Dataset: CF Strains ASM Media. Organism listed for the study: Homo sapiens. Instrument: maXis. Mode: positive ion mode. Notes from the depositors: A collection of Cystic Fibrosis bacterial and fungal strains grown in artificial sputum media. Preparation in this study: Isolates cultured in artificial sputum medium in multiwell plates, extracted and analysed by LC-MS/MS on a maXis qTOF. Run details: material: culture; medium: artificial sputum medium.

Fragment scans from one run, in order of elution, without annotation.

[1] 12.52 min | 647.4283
mz 143.0888 abund 21
mz 191.1795 abund 12
mz 233.1705 abund 16
mz 252.2719 abund 12
mz 253.2674 abund 15
mz 256.9440 abund 14
mz 262.2542 abund 13
mz 264.2663 abund 100
mz 274.1489 abund 13
mz 280.2613 abund 13
mz 282.2874 abund 21
mz 320.2153 abund 14
mz 376.1885 abund 12
mz 393.2179 abund 17
mz 436.9752 abund 17
mz 438.2768 abund 11
mz 447.2909 abund 11
mz 492.4572 abund 15
mz 525.2818 abund 12
mz 536.3236 abund 17
mz 577.4950 abund 17
mz 579.0247 abund 14
mz 584.0724 abund 14
mz 621.3874 abund 12
mz 645.4871 abund 12
mz 645.5668 abund 13
mz 645.6274 abund 12
mz 647.4258 abund 28

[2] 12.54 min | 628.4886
mz 101.0724 abund 12
mz 109.0997 abund 9
mz 133.0907 abund 14
mz 195.0997 abund 8
mz 197.0621 abund 10
mz 239.1247 abund 9
mz 261.2837 abund 15
mz 291.1993 abund 9
mz 301.2128 abund 9
mz 313.2681 abund 9
mz 314.2152 abund 11
mz 340.3618 abund 8
mz 341.3600 abund 10
mz 343.0147 abund 11
mz 344.1275 abund 9
mz 354.4029 abund 12
mz 389.0047 abund 8
mz 467.3687 abund 11
mz 469.3777 abund 11
mz 503.1606 abund 8
mz 560.4994 abund 100
mz 560.5921 abund 9
mz 561.5025 abund 44
mz 562.5060 abund 19
mz 564.3636 abund 9
mz 624.6987 abund 9
mz 626.2995 abund 8
mz 626.4985 abund 9

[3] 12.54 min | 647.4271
mz 80.9488 abund 11
mz 87.0473 abund 18
mz 98.1167 abund 11
mz 186.1233 abund 12
mz 211.2067 abund 12
mz 229.1365 abund 14
mz 242.2828 abund 13
mz 259.0937 abund 12
mz 263.0443 abund 13
mz 264.1932 abund 15
mz 264.2676 abund 100
mz 265.2762 abund 16
mz 282.2786 abund 12
mz 362.2560 abund 12
mz 367.2141 abund 13
mz 386.3471 abund 11
mz 389.3106 abund 12
mz 560.5002 abund 22
mz 587.4669 abund 22
mz 590.5052 abund 12
mz 590.5487 abund 11
mz 611.5083 abund 13
mz 612.5066 abund 14
mz 630.6191 abund 30
mz 633.6288 abund 11
mz 644.4495 abund 16
mz 645.5652 abund 21
mz 647.4351 abund 39

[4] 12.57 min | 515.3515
mz 90.9796 abund 14
mz 123.0568 abund 13
mz 179.1227 abund 16
mz 194.2340 abund 12
mz 196.0751 abund 17
mz 201.8652 abund 14
mz 251.2502 abund 14
mz 255.2264 abund 13
mz 256.2639 abund 31
mz 257.2757 abund 13
mz 283.2629 abund 30
mz 285.2625 abund 16
mz 285.8134 abund 15
mz 299.8304 abund 16
mz 311.2827 abund 16
mz 319.1351 abund 14
mz 327.7939 abund 14
mz 337.7951 abund 18
mz 355.8032 abund 16
mz 371.2545 abund 13
mz 392.9585 abund 15
mz 419.2941 abund 12
mz 472.7809 abund 15
mz 512.0676 abund 17
mz 512.4920 abund 13
mz 512.5349 abund 16
mz 513.5055 abund 14
mz 515.3563 abund 100

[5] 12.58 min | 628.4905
mz 81.0741 abund 6
mz 87.0455 abund 6
mz 101.0605 abund 9
mz 111.0456 abund 7
mz 133.9752 abund 6
mz 136.0702 abund 6
mz 142.1137 abund 10
mz 165.0142 abund 7
mz 195.0916 abund 6
mz 237.0668 abund 6
mz 273.7321 abund 6
mz 277.2260 abund 9
mz 282.2764 abund 5
mz 345.2386 abund 7
mz 345.7449 abund 7
mz 355.0734 abund 6
mz 356.0587 abund 7
mz 476.2985 abund 9
mz 495.2952 abund 7
mz 517.3185 abund 6
mz 532.8647 abund 6
mz 536.8091 abund 6
mz 560.5004 abund 100
mz 560.5798 abund 17
mz 561.5065 abund 49
mz 562.5084 abund 18
mz 613.0878 abund 6
mz 625.3403 abund 6

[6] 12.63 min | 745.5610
mz 67.8860 abund 9
mz 129.0715 abund 10
mz 142.9488 abund 10
mz 169.0498 abund 9
mz 175.1281 abund 11
mz 181.0435 abund 10
mz 184.0753 abund 8
mz 195.0024 abund 18
mz 195.0663 abund 9
mz 200.1223 abund 17
mz 241.0696 abund 10
mz 245.1718 abund 12
mz 262.1614 abund 9
mz 321.7580 abund 10
mz 341.3120 abund 9
mz 352.2317 abund 9
mz 402.3172 abund 9
mz 423.7595 abund 9
mz 430.2785 abund 9
mz 560.4986 abund 11
mz 603.5359 abund 12
mz 605.5498 abund 14
mz 633.4251 abund 33
mz 633.4894 abund 10
mz 634.4219 abund 12
mz 635.4499 abund 10
mz 636.4434 abund 14
mz 745.5562 abund 100

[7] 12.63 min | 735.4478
mz 97.1012 abund 21
mz 115.9348 abund 19
mz 145.9999 abund 21
mz 164.0113 abund 24
mz 165.9600 abund 16
mz 181.0890 abund 19
mz 184.0765 abund 76
mz 185.9930 abund 18
mz 198.9809 abund 23
mz 215.1712 abund 18
mz 242.2764 abund 20
mz 342.9886 abund 17
mz 415.2219 abund 20
mz 441.2164 abund 16
mz 460.2488 abund 23
mz 497.3358 abund 17
mz 517.4034 abund 20
mz 530.9611 abund 17
mz 537.3885 abund 16
mz 561.5427 abund 20
mz 575.4993 abund 22
mz 597.4849 abund 29
mz 599.5139 abund 23
mz 613.4751 abund 17
mz 646.0428 abund 18
mz 695.4641 abund 16
mz 733.4672 abund 17
mz 735.4529 abund 100

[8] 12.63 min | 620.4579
mz 80.9505 abund 13
mz 110.1026 abund 12
mz 151.1534 abund 16
mz 163.0129 abund 12
mz 234.1707 abund 16
mz 236.2315 abund 23
mz 250.7780 abund 12
mz 250.9953 abund 13
mz 264.2648 abund 16
mz 331.0125 abund 17
mz 335.2757 abund 16
mz 354.9342 abund 13
mz 384.8322 abund 13
mz 395.9669 abund 12
mz 412.9809 abund 12
mz 540.0106 abund 20
mz 560.5006 abund 100
mz 560.5508 abund 17
mz 561.5049 abund 14
mz 565.3080 abund 14
mz 567.8584 abund 14
mz 573.3462 abund 14
mz 573.3856 abund 20
mz 575.3865 abund 13
mz 582.5516 abund 12
mz 601.6038 abund 14
mz 604.6061 abund 12
mz 618.5967 abund 24

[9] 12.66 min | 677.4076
mz 115.0769 abund 15
mz 137.0061 abund 14
mz 159.9741 abund 15
mz 193.1581 abund 10
mz 213.1147 abund 15
mz 227.1907 abund 11
mz 249.1345 abund 12
mz 273.2141 abund 11
mz 292.2993 abund 15
mz 293.2887 abund 10
mz 302.9609 abund 13
mz 309.2733 abund 10
mz 310.3160 abund 11
mz 311.2306 abund 10
mz 339.2842 abund 12
mz 400.3978 abund 11
mz 407.3609 abund 10
mz 430.2745 abund 11
mz 473.0020 abund 10
mz 495.2820 abund 14
mz 538.3945 abund 14
mz 560.5031 abund 23
mz 561.5077 abund 17
mz 613.4680 abund 13
mz 614.5645 abund 11
mz 631.4032 abund 21
mz 673.6202 abund 10
mz 677.4045 abund 100

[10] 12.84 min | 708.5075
mz 117.0890 abund 12
mz 120.9687 abund 12
mz 164.0116 abund 13
mz 243.0966 abund 13
mz 286.1461 abund 15
mz 297.1480 abund 14
mz 311.2967 abund 12
mz 323.2426 abund 15
mz 339.2800 abund 12
mz 400.9542 abund 11
mz 417.2735 abund 12
mz 435.2899 abund 21
mz 439.2044 abund 23
mz 495.2599 abund 54
mz 496.2617 abund 31
mz 497.2545 abund 11
mz 551.3277 abund 100
mz 551.4365 abund 14
mz 552.3310 abund 31
mz 553.3244 abund 21
mz 607.3917 abund 89
mz 608.3892 abund 38
mz 609.4050 abund 17
mz 640.4987 abund 16
mz 663.4466 abund 81
mz 664.4426 abund 47
mz 705.4442 abund 28
mz 708.5026 abund 18

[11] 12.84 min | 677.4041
mz 109.1036 abund 4
mz 123.1163 abund 4
mz 195.1437 abund 4
mz 203.1252 abund 4
mz 214.1137 abund 5
mz 322.2712 abund 5
mz 439.1996 abund 12
mz 495.2672 abund 75
mz 496.2703 abund 10
mz 498.2000 abund 4
mz 501.9384 abund 4
mz 537.3975 abund 10
mz 538.3979 abund 6
mz 539.3961 abund 4
mz 550.9092 abund 4
mz 551.3262 abund 84
mz 551.4228 abund 9
mz 552.3307 abund 13
mz 553.1089 abund 4
mz 555.5574 abund 4
mz 607.3879 abund 100
mz 608.3932 abund 23
mz 613.4846 abund 5
mz 632.4020 abund 4
mz 663.4523 abund 46
mz 664.4509 abund 13
mz 664.5283 abund 4
mz 677.4110 abund 24

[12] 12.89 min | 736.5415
mz 120.9677 abund 52
mz 145.0840 abund 25
mz 164.0183 abund 28
mz 184.0733 abund 100
mz 363.1913 abund 27
mz 439.2484 abund 21
mz 447.2965 abund 26
mz 456.9291 abund 21
mz 495.2653 abund 46
mz 545.3027 abund 26
mz 551.3198 abund 49
mz 569.1389 abund 24
mz 576.4989 abund 38
mz 577.5219 abund 28
mz 597.4767 abund 54
mz 599.5245 abund 26
mz 602.5606 abund 20
mz 607.3961 abund 31
mz 608.3892 abund 20
mz 664.4349 abund 27
mz 670.6112 abund 25
mz 671.5948 abund 22
mz 671.8008 abund 20
mz 679.4946 abund 24
mz 693.9081 abund 22
mz 697.4576 abund 25
mz 733.1124 abund 29
mz 733.5093 abund 26

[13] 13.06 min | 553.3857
mz 87.0438 abund 10
mz 185.1190 abund 11
mz 255.1642 abund 9
mz 264.2701 abund 27
mz 265.2807 abund 14
mz 268.3003 abund 13
mz 282.2903 abund 9
mz 288.1939 abund 12
mz 289.2124 abund 9
mz 298.3467 abund 21
mz 300.2898 abund 9
mz 306.1326 abund 12
mz 313.1846 abund 16
mz 314.2119 abund 11
mz 315.2247 abund 19
mz 316.2455 abund 11
mz 327.2092 abund 11
mz 384.9858 abund 9
mz 385.1691 abund 12
mz 418.9788 abund 16
mz 514.9801 abund 13
mz 520.5391 abund 10
mz 532.5537 abund 11
mz 535.3281 abund 10
mz 550.6332 abund 56
mz 551.3698 abund 12
mz 551.4619 abund 16
mz 551.6323 abund 100

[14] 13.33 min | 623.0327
mz 125.9957 abund 23
mz 137.1295 abund 23
mz 246.9149 abund 23
mz 264.2638 abund 21
mz 287.9485 abund 24
mz 309.9485 abund 19
mz 321.1631 abund 20
mz 346.8616 abund 18
mz 347.4172 abund 21
mz 351.9522 abund 18
mz 370.9530 abund 22
mz 373.9796 abund 18
mz 374.0263 abund 24
mz 376.7564 abund 20
mz 380.9622 abund 27
mz 393.9674 abund 36
mz 413.9811 abund 24
mz 414.0119 abund 28
mz 415.9667 abund 21
mz 416.9698 abund 18
mz 458.0060 abund 26
mz 475.1880 abund 21
mz 477.9944 abund 52
mz 492.2909 abund 20
mz 540.0046 abund 89
mz 541.0110 abund 18
mz 554.3356 abund 18
mz 623.0316 abund 100

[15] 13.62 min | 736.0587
mz 79.0499 abund 9
mz 115.0373 abund 15
mz 140.0711 abund 10
mz 184.0732 abund 9
mz 194.9386 abund 7
mz 251.0332 abund 7
mz 259.0296 abund 18
mz 363.1379 abund 7
mz 377.0149 abund 6
mz 410.3514 abund 6
mz 421.9162 abund 6
mz 490.2508 abund 9
mz 545.1769 abund 7
mz 548.9104 abund 6
mz 570.7281 abund 8
mz 579.2317 abund 6
mz 591.5972 abund 6
mz 597.7827 abund 9
mz 601.8186 abund 9
mz 615.9352 abund 8
mz 620.3338 abund 13
mz 643.3882 abund 9
mz 644.0078 abund 100
mz 644.7402 abund 6
mz 645.0185 abund 26
mz 646.4575 abund 7
mz 648.6692 abund 8
mz 657.6653 abund 8
